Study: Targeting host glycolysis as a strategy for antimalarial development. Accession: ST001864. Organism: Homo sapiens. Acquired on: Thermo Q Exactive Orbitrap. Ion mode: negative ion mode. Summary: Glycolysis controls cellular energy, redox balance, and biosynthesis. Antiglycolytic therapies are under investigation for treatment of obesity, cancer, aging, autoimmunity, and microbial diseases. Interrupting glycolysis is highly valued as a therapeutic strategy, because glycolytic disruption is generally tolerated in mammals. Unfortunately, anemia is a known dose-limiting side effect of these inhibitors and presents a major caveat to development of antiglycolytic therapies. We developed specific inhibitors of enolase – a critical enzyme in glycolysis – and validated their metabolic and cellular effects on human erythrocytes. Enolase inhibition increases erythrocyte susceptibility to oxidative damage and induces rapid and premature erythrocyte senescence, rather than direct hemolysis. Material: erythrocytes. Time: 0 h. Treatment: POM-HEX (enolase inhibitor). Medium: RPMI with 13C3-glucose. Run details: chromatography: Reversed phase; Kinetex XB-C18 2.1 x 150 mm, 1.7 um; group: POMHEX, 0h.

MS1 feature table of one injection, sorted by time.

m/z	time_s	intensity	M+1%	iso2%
99.055	127	7.4e3	-	-
171.047	128	6.3e3	-	-
108.055	128	6.0e3	-	-
338.989	129	7.0e3	-	-
186.051	130	9.0e3	-	-
187.133	130	7.8e3	-	-
115.001	130	7.8e3	-	-
237.116	131	8.7e3	-	-
121.050	131	8.7e3	-	-
235.995	131	8.5e3	-	-
185.081	131	7.9e3	-	-
153.041	131	6.8e3	-	-
160.039	131	6.6e3	-	-
185.056	132	8.5e3	-	-
118.049	132	8.2e3	-	-
347.040	132	8.0e3	-	-
183.040	132	7.5e3	-	-
168.029	132	7.5e3	-	-
172.957	132	6.9e3	-	-
109.022	133	8.0e3	-	-
143.990	133	7.1e3	-	-
103.030	133	7.1e3	-	-
147.967	134	9.0e3	-	-
157.011	134	8.3e3	-	-
115.022	134	8.0e3	-	-
69.010	134	7.3e3	-	-
205.072	135	8.9e3	-	-
148.039	135	8.4e3	-	-
142.013	135	7.6e3	-	-
116.931	135	7.0e3	-	-
192.077	135	6.8e3	-	-
131.008	135	6.6e3	-	-
163.039	137	7.6e3	-	-
178.043	138	7.5e3	-	-
125.023	138	8.5e3	-	-
127.998	139	8.5e3	-	-
180.049	139	7.9e3	-	-
151.014	139	6.5e3	-	-
130.058	139	6.1e3	-	-
178.050	140	8.7e3	-	-
242.220	140	8.3e3	-	-
163.050	140	8.2e3	-	-
214.072	141	6.4e3	-	-
328.058	142	7.6e3	-	-
137.071	142	5.8e3	-	-
138.038	142	6.8e3	-	-
237.973	143	9.0e3	-	-
141.010	143	7.6e3	-	-
160.039	143	6.6e3	-	-
204.026	144	7.5e3	-	-
153.041	145	8.5e3	-	-
186.051	145	8.5e3	-	-
171.065	145	8.3e3	-	-
219.007	145	8.1e3	-	-
187.097	145	8.0e3	-	-
305.023	145	6.5e3	-	-
183.040	149	9.0e3	-	-
179.082	149	7.7e3	-	-
173.046	149	7.6e3	-	-
210.060	149	7.2e3	-	-
163.050	149	7.1e3	-	-
183.138	149	6.9e3	-	-
74.031	149	6.8e3	-	-
130.058	149	6.7e3	-	-
135.038	149	6.2e3	-	-
210.921	150	6.0e3	-	-
195.051	152	7.5e3	-	-
211.133	153	8.7e3	-	-
207.105	153	8.0e3	-	-
116.919	153	7.1e3	-	-
86.000	153	8.6e3	-	-
82.016	153	7.3e3	-	-
80.000	154	7.6e3	-	-
151.014	155	8.5e3	-	-
121.050	156	8.1e3	-	-
178.043	156	7.2e3	-	-
148.039	157	8.4e3	-	-
118.931	157	7.0e3	-	-
235.995	159	8.7e3	-	-
131.089	159	8.5e3	-	-
160.039	159	7.8e3	-	-
260.104	159	7.2e3	-	-
91.930	159	7.1e3	-	-
106.917	159	6.1e3	-	-
165.058	160	8.4e3	-	-
80.964	160	8.2e3	-	-
183.138	160	7.5e3	-	-
369.925	160	6.8e3	-	-
144.040	161	9.1e3	-	-
130.094	161	8.6e3	-	-
210.921	161	8.0e3	-	-
172.957	161	7.4e3	-	-
124.002	161	7.3e3	-	-
116.919	161	6.7e3	-	-
204.903	161	6.3e3	-	-
209.093	161	6.2e3	-	-
75.018	161	6.1e3	-	-
267.066	163	8.2e3	-	-
165.055	163	7.1e3	-	-
305.023	164	8.5e3	-	-
208.072	164	8.0e3	-	-
118.049	164	6.9e3	-	-
118.968	164	6.9e3	-	-
192.077	164	6.9e3	-	-
121.024	165	5.8e3	-	-
127.998	166	8.7e3	-	-
103.030	167	6.1e3	-	-
74.989	167	6.0e3	-	-
159.065	168	6.4e3	-	-
80.980	168	6.3e3	-	-
219.007	168	5.4e3	-	-
123.030	169	7.9e3	-	-
207.105	169	7.6e3	-	-
94.040	171	8.7e3	-	-
205.072	172	7.2e3	-	-
90.922	172	6.8e3	-	-
102.063	172	8.4e3	-	-
124.003	172	6.5e3	-	-
225.062	173	7.8e3	-	-
140.082	173	7.4e3	-	-
141.010	176	7.2e3	-	-
328.058	176	7.1e3	-	-
